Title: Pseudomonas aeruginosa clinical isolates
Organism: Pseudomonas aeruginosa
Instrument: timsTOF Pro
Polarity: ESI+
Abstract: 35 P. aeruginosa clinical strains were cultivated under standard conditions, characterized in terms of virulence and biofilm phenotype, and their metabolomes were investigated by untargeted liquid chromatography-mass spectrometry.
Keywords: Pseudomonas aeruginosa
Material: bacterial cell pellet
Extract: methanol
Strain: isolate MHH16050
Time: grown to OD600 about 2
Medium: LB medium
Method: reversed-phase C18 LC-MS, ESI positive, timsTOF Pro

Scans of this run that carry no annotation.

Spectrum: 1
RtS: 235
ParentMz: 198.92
Mz: [198.92,181.98,180.98,154.12,153.12,125.28,97.50,84.58,74.69,71.72,70.73,56.83]
I: [19,3,21,7,73,17,5,4,8,4,100,6]

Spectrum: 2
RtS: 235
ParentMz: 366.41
Mz: [348.28,250.89,233.87,229.92,228.91,167.03,166.03,166.01,127.28,121.32,120.32,111.80,111.41,111.39,110.39,105.42,95.51,86.62,83.61,71.73,70.73,69.71]
I: [12,23,19,12,39,21,30,11,10,14,29,17,12,10,100,10,11,35,15,11,29,11]

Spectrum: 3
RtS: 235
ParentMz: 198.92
Mz: [198.92,181.98,180.98,157.99,156.96,154.12,153.12,139.06,129.13,125.27,98.50,97.50,84.58,74.69,71.72,70.73,68.73,57.81,56.83]
I: [20,2,33,2,4,5,100,4,4,25,2,4,10,9,10,98,3,3,8]

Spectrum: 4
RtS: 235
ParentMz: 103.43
Mz: [103.43,95.49,85.51,83.06,79.60,77.64,69.17,62.75,57.74,55.29,54.83,52.84,51.84,50.85,49.85,46.86]
I: [100,8,7,9,5,68,6,15,5,9,5,5,7,14,6,7]

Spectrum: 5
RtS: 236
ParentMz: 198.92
Mz: [198.92,181.98,180.98,171.04,156.96,154.12,153.12,139.06,125.27,98.48,97.50,84.58,74.69,71.72,70.73,56.83]
I: [21,3,23,4,3,8,87,2,25,3,5,2,10,5,100,11]

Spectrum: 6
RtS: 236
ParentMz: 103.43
Mz: [103.43,95.49,89.49,85.49,78.63,77.64,75.64,61.75,59.27,58.79,51.85]
I: [83,4,11,15,10,100,5,9,12,6,21]

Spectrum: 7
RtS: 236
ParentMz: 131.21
Mz: [107.34,104.43,103.43,89.48,87.10,86.62,85.49,78.64,71.70,70.18,69.75,63.70]
I: [7,5,16,4,3,100,13,6,7,7,8,4]

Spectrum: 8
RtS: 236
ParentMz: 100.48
Mz: [100.51,100.48,89.49,82.62,81.55,72.72,59.82,59.75,57.84,56.83,51.85]
I: [6,100,6,12,5,7,13,7,7,6,5]

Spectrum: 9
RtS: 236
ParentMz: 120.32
Mz: [120.32,105.41,104.43,103.43,94.53,93.53,91.53,79.57,77.64,65.75,51.85]
I: [100,7,7,84,2,20,14,11,19,2,8]

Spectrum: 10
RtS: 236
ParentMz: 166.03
Mz: [121.32,120.32,107.39,105.41,103.43,91.53,79.64,77.64]
I: [8,100,4,4,17,6,3,15]

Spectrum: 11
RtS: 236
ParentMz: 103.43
Mz: [103.43,78.63,78.25,77.64,75.64,74.64,59.27,51.85]
I: [100,6,2,74,7,3,8,23]

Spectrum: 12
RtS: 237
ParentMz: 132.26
Mz: [132.06,119.24,105.41,103.43,103.31,91.47,88.67,87.61,87.56,86.62,75.61,69.74,59.75,56.83]
I: [5,6,4,10,6,7,2,7,5,100,6,11,7,7]

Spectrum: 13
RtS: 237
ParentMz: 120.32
Mz: [120.32,118.32,105.41,104.43,103.43,97.42,93.53,92.52,91.53,79.57,77.64,61.71,51.85]
I: [100,2,10,5,97,2,15,3,20,12,12,2,11]

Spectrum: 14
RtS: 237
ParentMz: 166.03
Mz: [121.32,120.32,107.39,105.40,103.43,93.53,91.53,79.64,77.64]
I: [6,100,3,8,22,2,5,3,16]

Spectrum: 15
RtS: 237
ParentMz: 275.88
Mz: [227.81,185.93,173.04,163.02,144.14,139.16,138.17,130.22,127.23,126.25,115.33,109.36,98.48,97.45,96.48,86.62,84.62,84.58,74.69,73.67,70.73,68.73]
I: [6,13,9,5,40,6,100,6,5,49,6,6,14,9,27,21,10,26,5,5,5,10]

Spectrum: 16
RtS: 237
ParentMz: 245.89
Mz: [182.98,180.98,169.03,167.03,166.03,154.09,153.12,141.20,132.26,125.28,120.32,118.32,111.37,111.34,110.34,98.44,86.62,85.61,84.59,80.63,70.69,54.83]
I: [14,65,22,39,100,20,22,69,16,15,32,14,13,12,55,14,24,17,12,11,22,15]

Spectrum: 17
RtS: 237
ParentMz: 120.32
Mz: [120.32,118.32,105.42,105.40,104.43,103.43,97.42,94.53,93.53,92.52,91.53,79.57,77.64,65.74,51.85]
I: [100,2,2,5,5,68,2,3,7,2,6,16,15,3,6]

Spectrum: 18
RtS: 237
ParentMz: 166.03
Mz: [121.32,120.32,107.39,105.40,103.43,93.53,91.53,79.64,77.64]
I: [8,100,5,8,21,3,6,3,17]

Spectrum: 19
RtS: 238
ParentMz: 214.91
Mz: [196.90,117.34,116.34,115.37,112.42,102.44,86.62,84.62,82.62,73.72,72.73,71.72,70.73,68.73,57.83,56.83,55.84]
I: [2,6,100,3,2,9,18,3,2,6,98,4,49,2,5,6,19]

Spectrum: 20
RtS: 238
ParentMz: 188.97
Mz: [188.95,171.02,169.01,156.07,144.16,143.20,143.15,132.26,119.32,118.32,117.32,103.38,102.43,91.53,87.61,86.62,77.64,74.69,72.72,57.84,57.83,56.83]
I: [63,35,11,6,7,27,15,33,5,14,13,6,5,21,5,100,8,5,6,6,7,7]

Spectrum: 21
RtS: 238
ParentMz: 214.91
Mz: [117.34,116.34,102.44,86.62,84.62,73.72,72.73,70.73,57.83,56.83,55.85]
I: [5,100,6,13,3,4,74,26,4,2,6]

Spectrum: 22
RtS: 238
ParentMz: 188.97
Mz: [188.95,171.02,169.01,147.11,144.15,142.16,141.59,132.26,132.20,128.25,118.32,117.33,117.32,107.43,106.40,103.43,98.48,91.53,86.62,75.67,69.74,56.83]
I: [100,27,12,5,8,6,5,18,6,7,13,5,7,6,5,5,8,10,53,7,7,5]

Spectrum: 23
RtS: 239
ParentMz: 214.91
Mz: [117.34,116.34,102.44,86.62,73.72,72.73,70.73,57.83,55.84]
I: [3,100,5,11,4,82,19,3,9]

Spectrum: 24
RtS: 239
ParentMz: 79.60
Mz: [79.60,79.57,64.71,63.71,62.75,61.75,61.71,49.81,47.85]
I: [40,8,100,13,8,18,2,5,14]

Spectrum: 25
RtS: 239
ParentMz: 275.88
Mz: [168.00,159.07,144.14,139.17,138.17,136.20,129.28,127.23,126.25,124.25,114.34,109.36,98.48,97.45,96.48,84.62,84.58,81.60,56.83,55.81,53.84,45.90]
I: [6,3,30,10,100,6,4,7,26,4,5,4,17,10,27,5,17,13,4,6,4,4]

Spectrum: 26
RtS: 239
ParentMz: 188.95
Mz: [188.95,171.01,170.01,169.01,154.08,144.15,143.16,133.25,132.26,118.32,117.32,116.32,115.33,102.47,86.62,85.59,84.62,77.64,72.73,57.74,55.85,54.83]
I: [60,46,6,7,5,7,6,6,19,14,9,6,7,6,100,9,7,5,14,6,6,11]

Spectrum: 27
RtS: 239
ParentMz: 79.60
Mz: [79.60,64.71,63.71,62.75,61.75,47.85]
I: [54,100,4,6,13,3]

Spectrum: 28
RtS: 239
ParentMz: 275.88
Mz: [192.94,185.93,168.00,144.14,141.62,139.16,138.17,126.25,109.36,100.44,98.48,97.46,96.48,86.62,84.59,80.62,70.73,69.70,60.79,56.83,55.81,53.84]
I: [3,4,8,37,3,3,100,11,5,5,5,10,12,4,8,7,9,4,5,4,4,5]

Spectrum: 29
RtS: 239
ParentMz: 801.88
Mz: [537.50,520.20,519.18,500.88,388.51,370.34,315.01,276.87,258.84,240.82,230.85,212.86,185.94,167.03,166.96,157.10,148.11,130.22,129.24,102.44,84.62,84.58]
I: [9,9,20,25,9,22,7,15,23,33,37,15,7,30,11,7,15,7,7,100,7,98]

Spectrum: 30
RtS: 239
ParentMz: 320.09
Mz: [229.88,218.28,214.91,180.84,174.04,173.04,156.08,143.20,131.21,128.29,122.22,120.32,120.31,105.32,87.62,86.62,84.62,70.73,69.74,61.79,60.79,56.83]
I: [3,3,6,3,10,100,3,3,3,9,3,4,5,4,3,56,9,4,17,4,33,6]

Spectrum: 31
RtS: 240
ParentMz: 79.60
Mz: [79.60,64.71,63.71,62.75,61.75,47.85]
I: [46,100,6,3,14,5]

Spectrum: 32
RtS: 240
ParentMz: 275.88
Mz: [186.96,148.11,145.14,144.14,139.17,138.17,136.20,127.23,126.25,116.34,110.39,98.48,96.48,86.62,84.58,81.60,80.62,73.67,70.73,69.70,56.83,55.81]
I: [5,4,8,31,4,100,4,4,29,6,4,17,45,4,15,4,8,4,5,4,4,4]

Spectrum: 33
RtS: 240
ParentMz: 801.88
Mz: [651.83,650.80,632.38,519.18,500.88,490.75,445.49,388.50,264.33,260.85,258.84,240.83,230.85,212.86,194.90,180.94,167.02,148.11,130.22,103.43,102.44,84.58]
I: [13,9,12,20,18,10,10,33,10,12,52,32,27,14,31,10,15,24,14,14,100,92]

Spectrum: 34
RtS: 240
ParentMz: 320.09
Mz: [272.91,214.91,200.93,174.04,173.04,172.02,144.17,140.17,128.29,122.30,120.31,113.38,105.43,87.61,87.57,86.62,84.62,84.58,70.73,69.74,60.79,57.83]
I: [4,4,4,12,100,3,3,3,5,3,3,3,4,4,3,63,4,8,4,8,8,3]

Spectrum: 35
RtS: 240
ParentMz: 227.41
Mz: [139.07,130.25,129.28,127.22,126.25,115.37,99.40,98.48,87.61,86.62,84.62,71.72,70.73,70.69,69.74,69.72,56.83]
I: [4,6,3,3,3,4,5,6,5,34,29,5,100,4,8,3,4]

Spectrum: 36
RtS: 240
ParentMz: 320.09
Mz: [214.91,200.93,192.86,174.04,173.04,158.13,149.10,133.72,128.29,120.31,120.29,105.43,103.40,102.44,87.61,87.57,86.62,73.72,72.73,70.74,69.74,60.79]
I: [3,3,3,5,100,5,3,5,4,4,3,7,4,3,3,10,71,3,8,3,10,17]

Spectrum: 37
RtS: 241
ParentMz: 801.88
Mz: [650.80,537.50,519.18,500.89,406.69,388.51,370.35,324.06,276.88,258.84,240.82,230.85,212.87,194.90,167.03,148.11,130.22,129.24,102.44,85.58,84.58,56.83]
I: [9,8,13,16,8,17,13,6,6,32,17,11,24,15,21,9,12,14,100,7,67,7]

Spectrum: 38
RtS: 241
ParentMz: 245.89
Mz: [211.88,210.89,182.98,167.03,166.03,145.14,143.20,141.20,132.26,125.28,121.32,120.32,110.34,98.47,98.44,87.61,87.57,86.62,84.62,84.58,70.73,69.74]
I: [17,16,16,17,84,16,17,100,20,62,28,37,19,16,19,19,56,45,20,22,31,39]

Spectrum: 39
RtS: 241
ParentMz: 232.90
Mz: [187.00,186.94,186.88,171.00,169.97,159.05,158.05,154.07,132.26,120.32,110.39,101.46,89.46,87.61,86.62,84.58,74.69,70.73,70.73,70.69,57.81,56.83]
I: [12,9,7,7,7,9,9,6,33,8,8,8,8,7,33,12,100,7,8,8,7,12]

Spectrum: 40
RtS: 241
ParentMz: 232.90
Mz: [232.89,204.73,198.84,198.75,170.06,168.00,166.01,161.08,151.58,133.26,132.25,130.24,120.81,116.32,105.41,103.42,86.62,84.62,74.69,59.83,57.81,56.83]
I: [8,7,6,10,7,11,8,7,7,8,17,8,11,9,11,11,41,16,100,11,14,31]

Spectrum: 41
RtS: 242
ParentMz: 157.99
Mz: [158.05,139.06,132.23,130.23,117.24,113.32,107.34,107.34,89.49,89.48,88.50,79.60,79.58,73.62,70.73,61.73,57.74,56.72,45.90]
I: [12,7,12,20,88,11,11,16,29,15,12,56,12,100,21,18,10,13,14]

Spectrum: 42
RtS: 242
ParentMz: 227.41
Mz: [163.02,130.25,117.20,99.39,92.53,87.56,86.62,85.54,84.62,83.61,72.72,71.72,70.73,69.74,68.73,57.83,56.83]
I: [2,5,3,5,2,2,37,3,17,3,5,2,100,3,4,4,10]

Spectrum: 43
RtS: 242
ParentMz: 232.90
Mz: [208.72,191.87,187.00,169.99,169.01,162.07,158.05,155.09,146.09,132.26,130.23,130.22,119.17,112.34,108.39,93.50,86.62,74.69,68.73,57.82,57.81,56.83]
I: [5,6,12,5,5,6,6,9,5,17,9,6,4,6,5,9,23,100,4,5,15,9]

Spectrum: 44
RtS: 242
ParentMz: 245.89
Mz: [186.96,180.98,168.00,167.03,166.04,153.12,141.20,132.26,125.28,124.25,121.32,120.32,113.40,110.34,88.54,87.57,86.62,84.62,84.58,70.73,70.69,69.74]
I: [38,100,12,14,64,25,50,33,19,24,24,36,24,33,40,36,99,35,37,20,34,19]

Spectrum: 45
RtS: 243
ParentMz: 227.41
Mz: [162.02,158.05,130.26,125.28,118.32,99.40,98.48,87.61,86.62,85.49,84.62,71.72,70.73,69.74,69.73,57.83,56.83,55.81]
I: [4,2,4,3,2,5,7,3,24,5,19,7,100,6,3,4,5,4]

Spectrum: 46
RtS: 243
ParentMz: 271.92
Mz: [250.79,215.91,214.91,207.89,199.21,180.95,168.05,159.10,159.05,155.09,130.22,128.27,127.28,127.16,111.43,111.36,86.62,84.62,76.63,70.73,69.74,56.82]
I: [7,15,13,7,7,14,7,6,8,22,15,11,71,9,9,7,18,7,7,100,9,10]

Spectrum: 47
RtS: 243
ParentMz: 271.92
Mz: [226.37,214.91,214.02,184.94,175.02,159.05,156.09,155.09,146.15,132.19,129.24,127.29,127.28,117.32,110.39,105.40,102.44,97.46,84.62,71.72,70.73,56.83]
I: [5,17,5,6,5,5,4,18,5,8,6,7,32,4,5,4,8,4,5,5,100,12]

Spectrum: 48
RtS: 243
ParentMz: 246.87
Mz: [200.93,187.97,186.96,186.91,169.03,166.04,143.20,141.20,132.26,128.25,113.40,110.34,88.54,87.57,86.62,84.62,77.64,73.70,70.73,70.69,69.74,56.83]
I: [17,8,16,6,9,31,11,93,26,7,14,16,41,25,100,17,7,9,7,14,34,20]

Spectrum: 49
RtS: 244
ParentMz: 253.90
Mz: [253.90,236.88,195.94,194.94,193.96,167.06,125.28,98.48,70.73]
I: [40,3,8,100,8,5,5,4,11]

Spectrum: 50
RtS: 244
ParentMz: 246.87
Mz: [211.87,201.93,200.93,166.03,159.04,156.08,142.19,141.20,132.26,129.28,120.32,113.41,110.34,102.44,88.54,87.61,86.62,84.62,84.58,83.61,70.73,69.74]
I: [33,14,51,88,19,26,22,100,33,41,29,17,26,16,61,25,98,27,43,16,15,51]

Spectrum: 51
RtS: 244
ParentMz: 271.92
Mz: [253.84,216.72,214.91,174.99,173.01,169.07,160.05,160.04,155.09,150.15,142.14,140.17,128.28,127.28,120.33,119.29,86.62,77.64,72.73,70.73,67.74,56.83]
I: [5,4,26,4,6,14,5,5,15,4,4,4,4,36,5,4,4,8,7,100,5,5]

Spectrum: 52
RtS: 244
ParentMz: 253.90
Mz: [253.90,236.88,195.94,194.94,193.96,167.06,125.27,98.48,70.73]
I: [37,3,7,100,9,5,7,7,14]

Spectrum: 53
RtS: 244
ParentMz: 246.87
Mz: [211.87,200.93,186.96,167.03,166.03,143.20,141.20,132.26,120.32,113.40,110.34,102.44,98.44,88.54,87.57,86.62,84.62,84.58,82.59,70.69,69.74,45.91]
I: [11,28,17,18,30,16,71,30,9,16,20,9,13,72,10,100,10,13,11,20,21,11]

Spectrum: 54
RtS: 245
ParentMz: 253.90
Mz: [253.90,236.88,195.94,194.94,193.96,167.06,125.27,98.48,70.73]
I: [34,3,9,100,8,5,5,4,15]

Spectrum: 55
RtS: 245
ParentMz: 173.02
Mz: [173.02,160.97,150.04,144.16,144.14,134.76,131.22,130.24,128.29,127.31,118.32,117.31,109.43,106.42,103.43,100.43,91.53,91.47,85.49,77.64,68.61]
I: [100,8,7,9,24,15,11,8,9,7,7,8,9,9,10,9,7,9,10,26,9]

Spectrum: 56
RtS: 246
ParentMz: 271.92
Mz: [214.91,208.92,175.03,169.07,156.09,155.09,128.27,128.25,127.28,120.81,112.41,110.39,85.61,84.59,74.69,72.73,71.72,70.73]
I: [37,2,2,2,5,35,6,4,92,2,3,2,2,3,2,4,3,100]

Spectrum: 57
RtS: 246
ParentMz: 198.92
Mz: [181.98,181.92,175.99,156.96,153.12,135.07,129.13,125.27,124.19,121.75,118.34,118.19,112.38,110.39,106.31,101.47,97.50,84.58,70.73,68.73,56.83,54.83]
I: [5,5,5,9,31,5,6,29,12,7,7,6,7,8,5,6,6,7,100,7,16,7]

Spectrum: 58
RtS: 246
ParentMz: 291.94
Mz: [275.87,247.85,246.85,198.92,185.95,146.15,137.20,136.20,135.20,131.14,120.32,119.30,118.35,107.39,101.46,94.50,92.53,91.53,84.62,84.58,83.61,70.73]
I: [7,9,17,7,6,6,8,100,6,6,17,18,7,63,9,6,9,12,7,53,9,6]

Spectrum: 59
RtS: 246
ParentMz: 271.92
Mz: [215.91,214.91,156.09,155.09,128.27,127.28,102.44,72.73,71.72,70.73,55.84]
I: [3,18,4,31,8,100,3,2,3,74,2]

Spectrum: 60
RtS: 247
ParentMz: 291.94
Mz: [246.85,201.89,192.93,180.98,146.15,145.03,136.20,120.32,119.30,118.34,112.39,110.39,107.39,102.44,97.48,95.47,91.53,84.62,84.58,79.64,72.73,56.83]
I: [26,5,6,6,7,6,100,9,11,7,6,5,30,10,6,7,44,9,34,6,8,7]

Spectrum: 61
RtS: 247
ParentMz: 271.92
Mz: [214.91,156.09,155.09,128.27,127.28,84.62,84.58,72.73,71.72,70.73]
I: [28,3,33,3,84,4,2,3,3,100]

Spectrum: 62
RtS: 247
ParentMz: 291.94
Mz: [274.87,247.85,246.85,226.82,195.38,165.05,153.09,148.11,146.12,136.20,119.30,108.39,107.39,91.53,86.62,84.58,83.61,79.60,72.72,70.74,70.73,69.74]
I: [12,14,40,8,8,9,18,8,10,100,11,11,46,18,9,25,7,8,11,7,7,7]

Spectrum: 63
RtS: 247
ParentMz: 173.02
Mz: [173.02,172.98,155.07,144.15,137.22,137.06,129.23,117.32,110.33,110.31,105.41,104.42,91.53,89.50,88.52,88.01,85.49,79.64,78.64,70.73,68.62,51.84]
I: [100,9,6,5,6,7,8,7,9,6,6,6,11,10,13,6,17,7,9,9,11,7]
